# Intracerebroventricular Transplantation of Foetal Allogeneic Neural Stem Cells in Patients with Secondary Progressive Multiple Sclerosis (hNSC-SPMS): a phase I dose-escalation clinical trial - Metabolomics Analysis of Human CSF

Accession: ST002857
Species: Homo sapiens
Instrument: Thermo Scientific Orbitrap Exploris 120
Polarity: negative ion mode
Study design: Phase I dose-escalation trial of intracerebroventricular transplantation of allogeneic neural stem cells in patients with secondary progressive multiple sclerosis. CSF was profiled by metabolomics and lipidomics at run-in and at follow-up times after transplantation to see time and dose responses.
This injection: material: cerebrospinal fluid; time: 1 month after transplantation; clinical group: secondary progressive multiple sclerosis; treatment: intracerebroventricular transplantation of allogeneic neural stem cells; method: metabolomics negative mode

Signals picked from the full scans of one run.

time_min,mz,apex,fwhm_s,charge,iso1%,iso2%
0.72,553.9881,4.0e5,2,-,-,-
0.72,854.9094,3.9e5,6,-,-,-
0.72,755.9532,3.9e5,6,-,-,-
0.72,572.9587,3.8e5,3,-,-,-
0.72,586.9549,3.1e5,6,-,-,-
0.72,707.9429,3.1e5,5,-,-,-
0.72,709.9788,3.0e5,6,-,-,-
0.72,553.0117,2.9e5,7,-,-,-
0.72,649.0302,2.8e5,4,-,-,-
0.72,697.9937,2.8e5,6,-,-,-
0.72,234.9812,2.7e5,4,-,-,-
0.72,221.0020,2.3e5,6,-,-,-
0.72,635.0145,2.2e5,3,-,-,-
0.72,562.9938,2.2e5,3,-,-,-
0.72,729.9754,2.0e5,6,-,-,-
0.72,719.9240,1.9e5,1,-,-,-
0.72,822.9824,1.8e5,4,-,-,-
0.72,619.9564,1.8e5,5,-,-,-
0.72,627.9759,7.2e5,6,2,47,-
0.72,682.9742,6.4e5,7,1,23,-
0.72,661.9696,5.3e5,6,-,-,-
0.72,549.0143,2.3e5,2,-,-,-
0.73,720.9502,8.7e5,6,1,60,-
0.73,75.0088,8.0e5,6,-,-,-
0.73,599.9621,7.5e5,6,-,-,-
0.73,748.9455,6.6e5,6,-,-,-
0.73,550.9456,5.3e5,6,-,-,-
0.73,307.0272,3.8e5,6,-,-,-
0.73,860.9950,2.7e5,7,-,-,-
0.73,451.9834,2.5e5,6,-,-,-
0.73,654.9211,2.5e5,6,-,-,-
0.73,660.4541,2.3e5,5,-,-,-
0.73,572.9755,2.3e5,4,-,-,-
0.73,936.9122,2.3e5,7,-,-,-
0.73,326.9663,1.8e5,2,-,-,-
0.73,518.9674,1.2e6,7,-,-,-
0.73,579.9664,7.1e5,7,-,-,-
0.73,714.9521,4.7e5,4,-,-,-
0.73,664.9255,4.4e5,5,-,-,-
0.73,551.9532,3.9e5,4,-,-,-
0.73,576.9518,3.5e5,7,-,-,-
0.73,100.0098,2.9e5,6,-,-,-
0.73,531.9571,2.5e5,6,-,-,-
0.73,796.9550,2.4e5,4,-,-,-
0.73,510.9799,2.3e5,7,-,-,-
0.73,669.4790,2.2e5,5,-,-,-
0.73,429.0231,2.2e5,5,-,-,-
0.73,559.4627,2.2e5,5,-,-,-
0.73,676.9059,2.1e5,5,-,-,-
0.73,703.4726,2.0e5,2,-,-,-
0.73,587.9533,2.0e5,2,-,-,-
0.73,743.9726,1.9e5,6,-,-,-
0.73,740.9791,1.8e5,6,-,-,-
0.73,672.4348,1.5e5,2,-,-,-
0.74,382.9560,4.7e5,8,-,-,-
0.74,570.9415,4.7e5,6,-,-,-
0.74,624.9317,4.2e5,7,-,-,-
0.74,950.9281,3.8e5,5,-,-,-
0.74,625.9407,3.2e5,6,-,-,-
0.74,592.4487,2.2e5,5,-,-,-
0.74,657.9170,2.0e5,5,-,-,-
0.74,775.4434,1.6e5,2,-,-,-
0.74,565.9688,1.0e6,5,-,-,-
0.74,639.9565,8.5e5,6,-,-,-
0.74,868.9251,8.0e5,6,-,-,-
0.74,442.9927,7.8e5,7,-,-,-
0.74,620.9677,6.6e5,6,-,-,-
0.74,524.9956,5.1e5,6,-,-,-
0.74,658.0003,3.6e5,6,-,-,-
0.74,753.9362,3.5e5,5,-,-,-
0.74,494.9488,3.2e5,8,-,-,-
0.74,504.9519,3.0e5,6,-,-,-
0.74,700.9254,3.0e5,5,1,64,-
0.74,633.9554,2.9e5,6,-,-,-
0.74,635.9626,2.8e5,6,-,-,-
0.74,778.9349,2.7e5,6,-,-,-
0.74,565.9398,2.6e5,6,-,-,-
0.74,681.9370,2.6e5,5,-,-,-
0.74,369.9801,2.4e5,5,-,-,-
0.74,740.0031,2.4e5,6,-,-,-
0.74,720.8933,2.1e5,2,-,-,-
0.74,693.9182,2.1e5,5,-,-,-
0.74,512.9865,2.0e5,5,-,-,-
0.74,873.8977,1.9e5,4,-,-,-
0.74,701.4557,1.8e5,5,-,-,-
0.74,696.9891,1.2e6,6,-,-,-
0.74,436.9642,1.0e6,7,-,-,-
0.74,354.9611,7.6e5,8,-,-,-
0.74,692.9383,7.0e5,5,1,71,-
0.74,644.9286,5.7e5,5,-,-,-
0.74,712.9345,4.8e5,5,-,-,-
0.74,466.9539,4.0e5,6,-,-,-
0.74,741.9560,3.9e5,5,-,-,-
0.74,414.0064,3.7e5,6,-,-,-
0.74,542.9285,3.3e5,5,-,-,-
0.74,758.9087,3.2e5,5,-,-,-
0.74,712.9632,3.2e5,5,-,-,-
0.74,594.9897,3.0e5,6,-,-,-
0.74,894.9016,2.7e5,6,-,-,-
0.74,619.4526,2.7e5,6,-,-,-
0.74,966.9595,2.5e5,6,-,-,-
0.74,658.9760,2.4e5,6,-,-,-
0.74,794.9377,2.3e5,5,-,-,-
0.74,850.8759,2.1e5,5,-,-,-
0.74,611.4370,1.8e5,4,-,-,-
0.75,91.0221,8.0e5,6,-,-,-
0.75,577.9494,7.0e5,6,-,-,-
0.75,182.9887,6.8e5,9,-,-,-
0.75,360.9895,6.7e5,7,-,-,-
0.75,264.0159,5.0e5,7,-,-,-
0.75,142.9962,4.4e5,7,-,-,-
0.75,614.9287,4.2e5,6,-,-,-
0.75,600.4646,3.1e5,5,-,-,-
0.75,765.9172,2.8e5,5,-,-,-
0.75,798.9027,2.7e5,4,-,-,-
0.75,640.9357,2.7e5,6,-,-,-
0.75,647.9434,2.5e5,5,1,66,-
0.75,750.9805,2.1e5,4,-,-,-
0.75,754.9734,2.1e5,5,-,-,-
0.75,612.4448,1.9e5,4,-,-,-
0.75,553.0372,1.5e5,2,-,-,-
0.75,218.9499,1.3e5,4,-,-,-
0.75,524.9385,1.2e5,2,-,-,-
0.75,638.9472,1.1e6,6,-,-,-
0.75,426.9613,6.2e5,7,-,-,-
0.75,733.9401,5.5e5,5,-,-,-
0.75,668.9771,5.3e5,6,-,-,-
0.75,908.9176,4.4e5,5,-,-,-
0.75,688.9732,4.1e5,4,-,-,-
0.75,329.9877,4.1e5,6,-,-,-
0.75,746.9285,3.9e5,5,-,-,-
0.75,738.9133,3.9e5,4,-,-,-
0.75,630.9596,3.9e5,6,-,-,-
0.75,164.9781,3.6e5,9,-,-,-
0.75,589.9302,3.5e5,5,-,-,-
0.75,708.9408,3.3e5,5,-,-,-
0.75,640.4582,3.3e5,5,-,-,-
0.75,573.9558,3.1e5,5,-,-,-
0.75,594.9611,3.0e5,5,-,-,-
0.75,697.9112,2.6e5,5,-,-,-
0.75,736.9245,2.6e5,6,-,-,-
0.75,861.9173,2.4e5,4,-,-,-
0.75,412.9456,2.2e5,6,-,-,-
0.75,490.9723,2.1e5,5,-,-,-
0.75,691.9011,2.0e5,2,-,-,-
0.76,314.9687,1.3e6,8,-,-,-
0.76,802.9534,8.3e5,6,1,32,-
0.76,622.9160,8.0e5,6,-,-,-
0.76,647.9715,6.3e5,5,2,42,-
0.76,659.9522,6.2e5,5,-,-,-
0.76,685.9307,6.1e5,5,1,45,-
0.76,504.9710,5.9e5,5,-,-,-
0.76,706.9348,4.6e5,6,-,-,-
0.76,779.9143,3.7e5,2,-,-,-
0.76,607.4721,3.5e5,4,-,-,-
0.76,278.9864,2.9e5,7,-,-,-
0.76,787.9286,2.9e5,6,-,-,-
0.76,815.9433,2.9e5,6,-,-,-
0.76,827.9224,2.8e5,6,1,84,-
0.76,802.8961,2.6e5,6,-,-,-
0.76,346.9739,2.5e5,7,-,-,-
0.76,734.4412,2.3e5,5,-,-,-
0.76,580.4679,2.3e5,5,-,-,-
0.76,782.9575,2.3e5,2,-,-,-
0.76,607.9493,2.2e5,5,-,-,-
0.76,638.9188,1.8e5,4,-,-,-
0.76,794.9101,1.8e5,3,-,-,-
0.76,762.9608,1.2e6,6,1,22,-
0.76,632.9486,9.3e5,6,-,-,-
0.76,618.9510,9.0e5,5,-,-,-
0.76,610.9354,6.8e5,5,-,-,-
0.76,590.9676,6.6e5,7,-,-,-
0.76,558.9611,6.6e5,6,-,-,-
0.76,524.9675,5.4e5,5,-,-,-
0.76,705.9260,5.3e5,6,-,-,-
0.76,497.9632,4.7e5,5,-,-,-
0.76,774.9415,4.1e5,5,1,59,-
0.76,702.9709,3.7e5,6,-,-,-
0.76,633.4503,3.4e5,4,-,-,-
0.76,870.9406,3.4e5,6,-,-,-
0.76,582.9223,3.3e5,4,-,-,-
0.76,428.9770,3.2e5,7,-,-,-
0.76,548.9288,2.8e5,5,-,-,-
0.76,566.4705,2.7e5,6,-,-,-
0.76,674.4515,2.7e5,4,-,-,-
0.76,619.9299,2.6e5,6,-,-,-
0.76,599.4565,2.4e5,5,-,-,-
0.76,760.9254,2.2e5,5,-,-,-
0.76,749.9466,2.0e5,6,-,-,-
0.76,746.4220,2.0e5,3,-,-,-
0.76,662.4709,1.9e5,5,-,-,-
0.76,553.9597,1.9e5,5,-,-,-
0.76,563.9335,1.8e5,1,-,-,-
0.76,900.9301,1.8e5,4,-,-,-
0.76,495.9464,1.7e5,3,-,-,-
0.76,452.9383,1.7e5,4,-,-,-
0.76,616.9158,1.5e5,4,-,-,-
0.76,672.9397,1.4e5,3,-,-,-
0.76,142.9752,1.2e5,3,-,-,-
0.77,584.9392,7.8e5,7,-,-,-
0.77,652.9444,7.0e5,5,-,-,-
0.77,662.9086,4.8e5,6,-,-,-
0.77,745.9206,4.6e5,5,-,-,-
0.77,767.9340,3.4e5,5,-,-,-
0.77,683.9139,3.1e5,5,-,-,-
0.77,528.9322,2.8e5,6,-,-,-
0.77,604.9353,2.8e5,6,-,-,-
0.77,736.8967,2.5e5,3,-,-,-
0.77,653.4461,2.3e5,3,-,-,-
0.77,730.8958,2.0e5,6,-,-,-
0.77,818.9272,1.7e5,6,-,-,-
0.77,729.9467,1.7e5,4,-,-,-
0.77,786.9220,9.3e5,6,-,-,-
0.77,606.9706,8.2e5,6,-,-,-
0.77,591.9471,6.4e5,5,1,51,-
0.77,611.9432,6.1e5,6,-,-,-
0.77,788.9378,4.0e5,6,-,-,-
0.77,536.9481,4.0e5,5,-,-,-
0.77,724.9153,3.7e5,3,-,-,-
0.77,603.9277,3.5e5,6,-,-,-
0.77,728.8801,3.4e5,5,-,-,-
0.77,696.9325,3.0e5,6,-,-,-
0.77,529.9401,2.8e5,5,-,-,-
0.77,812.8988,2.8e5,5,-,-,-
0.77,599.9341,2.7e5,6,-,-,-
0.77,656.9103,2.5e5,6,-,-,-
0.77,566.9482,2.3e5,5,-,-,-
0.77,693.4402,2.2e5,2,-,-,-
0.77,799.9104,2.1e5,5,-,-,-
0.77,909.9248,1.6e5,4,-,-,-
0.77,494.9951,1.6e5,4,-,-,-
0.78,126.9647,5.9e5,43,-,-,-
0.78,344.9581,4.8e5,7,-,-,-
0.78,569.9338,4.3e5,5,-,-,-
0.78,623.9232,3.6e5,6,-,-,-
0.78,757.9016,3.5e5,2,-,-,-
0.78,663.9179,3.4e5,4,-,-,-
0.78,509.9437,3.2e5,6,-,-,-
0.78,608.9005,2.8e5,6,-,-,-
0.78,626.9371,2.7e5,5,-,-,-
0.78,642.9119,2.5e5,5,-,-,-
0.78,878.8707,2.3e5,2,-,-,-
0.78,839.9039,2.2e5,5,-,-,-
0.78,678.9230,2.1e5,6,-,-,-
0.78,782.9296,2.0e5,4,-,-,-
0.78,716.8997,1.8e5,4,-,-,-
0.78,213.0856,1.7e5,4,-,-,-
0.78,706.4285,1.5e5,3,-,-,-
0.78,577.9206,1.5e5,2,-,-,-
0.78,475.9501,1.4e5,4,-,-,-
0.78,601.9747,1.4e5,2,-,-,-
0.78,521.1374,1.3e5,2,-,-,-
0.78,704.9191,9.8e5,6,-,-,-
0.78,586.9742,9.3e5,6,2,35,-
0.78,545.9727,8.9e5,5,-,-,-
0.78,485.0032,7.6e5,7,-,-,-
0.78,556.9442,7.2e5,6,-,-,-
0.78,508.9645,6.6e5,7,-,-,-
0.78,673.9500,6.0e5,6,-,-,-
0.78,744.9117,5.4e5,5,-,-,-
0.78,671.9328,5.2e5,5,2,42,-
0.78,826.9149,4.9e5,6,-,-,-
0.78,700.9540,4.3e5,6,-,-,-
0.78,726.9319,4.2e5,5,-,-,-
0.78,772.9064,4.0e5,6,-,-,-
0.78,194.1034,3.8e5,4,-,-,-
0.78,810.8835,3.7e5,6,1,58,-
0.78,672.9706,3.3e5,7,-,-,-
0.78,667.9412,3.3e5,6,-,-,-
0.78,655.9586,3.2e5,5,-,-,-
0.78,734.9477,3.1e5,6,-,-,-
0.78,533.9861,3.0e5,7,-,-,-
0.78,562.9255,2.7e5,6,-,-,-
0.78,717.9076,2.7e5,5,-,-,-
0.78,227.1013,2.7e5,5,-,-,-
0.78,679.9197,2.4e5,2,-,-,-
0.78,791.8949,2.4e5,6,-,-,-
0.78,517.4534,2.3e5,2,-,-,-
0.78,880.9064,2.3e5,3,-,-,-
0.78,422.9485,2.2e5,6,-,-,-
0.78,682.9155,2.1e5,2,-,-,-
0.78,847.9204,1.9e5,5,-,-,-
0.78,869.9301,1.9e5,3,-,-,-
0.78,712.9049,1.9e5,2,-,-,-
0.78,770.8887,1.8e5,1,-,-,-
0.78,851.8843,1.7e5,4,-,-,-
0.78,974.8890,1.6e5,3,-,-,-
0.78,476.9576,1.6e5,3,-,-,-
0.78,777.8977,1.6e5,2,-,-,-
0.78,606.9989,1.5e5,6,-,-,-
0.78,541.9204,1.5e5,2,-,-,-
0.78,525.4690,1.4e5,3,-,-,-
0.78,557.9536,7.1e5,5,-,-,-
0.78,651.9371,6.0e5,6,2,46,-
0.78,320.9971,5.4e5,8,-,-,-
0.78,606.9414,4.8e5,4,-,-,-
0.78,630.9320,4.5e5,4,-,-,-
0.78,690.9033,3.7e5,6,-,-,-
0.78,806.9185,3.4e5,5,-,-,-
0.78,808.9352,3.0e5,6,-,-,-
0.78,124.0016,2.8e5,8,-,-,-
0.78,681.4597,2.8e5,5,-,-,-
0.78,621.4695,2.7e5,6,-,-,-
0.78,614.9581,2.6e5,5,-,-,-
0.78,585.9364,2.5e5,4,-,-,-
0.78,648.9511,2.4e5,2,-,-,-
0.78,884.8983,2.2e5,5,-,-,-
0.78,546.4744,2.1e5,6,-,-,-
0.78,852.8921,1.7e5,4,-,-,-
0.78,581.9141,1.7e5,5,-,-,-
0.78,643.9831,1.7e5,2,-,-,-
0.78,696.9591,1.6e5,3,-,-,-
0.78,916.8480,1.5e5,2,-,-,-
0.78,386.9428,1.5e5,4,-,-,-
0.78,921.9072,1.4e5,2,-,-,-
0.79,548.9568,4.7e5,7,-,-,-
0.79,892.8866,3.1e5,6,-,-,-
0.79,660.9316,2.9e5,5,-,-,-
0.79,820.9163,2.6e5,5,-,-,-
0.79,698.9179,2.3e5,6,-,-,-
0.79,860.9378,2.1e5,5,-,-,-
0.79,618.9223,2.1e5,4,-,-,-
0.79,675.8981,2.0e5,2,-,-,-
0.79,558.4552,1.8e5,3,-,-,-
0.79,637.9213,2.1e5,6,-,-,-
0.80,615.9083,2.0e5,4,-,-,-
0.80,255.1075,1.4e5,3,-,-,-
0.80,601.9110,1.3e5,1,-,-,-
0.80,616.9444,1.3e5,1,-,-,-
0.80,468.9448,1.1e5,2,-,-,-
0.80,156.9909,5.6e5,8,-,-,-
0.80,534.9412,2.8e5,6,-,-,-
0.80,635.9049,1.5e5,2,-,-,-
0.80,714.8645,1.4e5,2,-,-,-
0.80,826.8571,1.3e5,1,-,-,-
0.80,678.8822,1.2e5,1,-,-,-
0.81,580.9054,2.8e5,6,-,-,-
0.81,638.8897,1.6e5,2,-,-,-
0.81,196.9834,1.5e5,3,-,-,-
0.81,600.9130,1.5e5,3,-,-,-
0.81,326.9663,1.2e5,2,-,-,-
0.81,315.9721,8.7e4,2,-,-,-
0.81,434.9486,9.3e5,7,-,-,-
0.81,474.9411,5.6e5,4,-,-,-
0.81,502.9361,5.0e5,7,-,-,-
0.81,540.9130,4.8e5,5,-,-,-
0.81,384.9507,3.2e5,2,-,-,-
0.81,532.9256,3.0e5,6,-,-,-
0.81,646.8771,2.8e5,6,-,-,-
0.81,604.8667,2.7e5,2,-,-,-
0.81,300.9530,2.3e5,9,-,-,-
0.81,450.9226,2.3e5,3,-,-,-
0.81,94.9806,2.2e5,2,-,-,-
0.81,686.8697,1.9e5,2,-,-,-
0.81,572.9180,1.9e5,5,-,-,-
0.81,173.0092,1.7e5,1,-,-,-
0.81,217.0298,1.7e5,1,-,-,-
0.81,648.8930,1.4e5,2,-,-,-
0.81,340.9454,1.3e5,2,-,-,-
0.81,632.8613,1.3e5,1,-,-,-
0.81,596.8795,1.2e5,1,-,-,-
0.81,792.8341,1.1e5,1,-,-,-
0.81,488.9204,1.1e5,2,-,-,-
0.81,518.9099,1.1e5,2,-,-,-
0.81,710.8311,1.1e5,2,-,-,-
0.81,776.8023,9.7e4,2,-,-,-
0.82,262.9551,5.2e5,3,-,-,-
0.82,215.0328,4.9e5,1,-,-,-
0.82,420.9329,4.3e5,2,-,-,-
0.82,564.8742,3.6e5,2,-,-,-
0.82,173.1044,3.3e5,5,-,-,-
0.82,302.9477,3.0e5,3,-,-,-
0.82,226.9964,2.6e5,1,-,-,-
0.82,526.8971,2.3e5,2,-,-,-
0.82,670.8386,2.0e5,2,-,-,-
0.82,248.9395,1.9e5,3,-,-,-
0.82,330.9427,1.8e5,2,-,-,-
0.82,490.9150,1.7e5,3,-,-,-
0.82,556.8869,1.7e5,2,-,-,-
0.82,550.8583,1.5e5,2,-,-,-
0.82,208.9859,1.5e5,1,-,-,-
0.82,370.9350,1.4e5,2,-,-,-
0.82,514.8761,1.4e5,2,-,-,-
0.82,436.9067,1.3e5,2,-,-,-
0.82,394.8961,1.1e5,2,-,-,-
0.82,476.8995,1.0e5,1,-,-,-
0.82,129.0194,9.5e4,2,-,-,-
0.82,154.0622,9.3e4,2,-,-,-
0.82,620.8407,8.9e4,2,-,-,-
0.82,590.8512,8.7e4,1,-,-,-
0.82,792.7773,7.8e4,1,-,-,-
0.82,128.9806,7.6e4,1,-,-,-
0.82,150.9625,7.1e4,3,-,-,-
0.82,738.8259,6.5e4,1,-,-,-
0.82,352.9454,1.1e6,3,1,7,-
0.82,272.9581,7.8e5,3,-,-,-
0.82,392.9380,7.8e5,2,-,-,-
0.82,100.9856,6.2e5,12,-,-,-
0.82,220.9446,4.1e5,4,-,-,-
0.82,588.8354,3.4e5,2,-,-,-
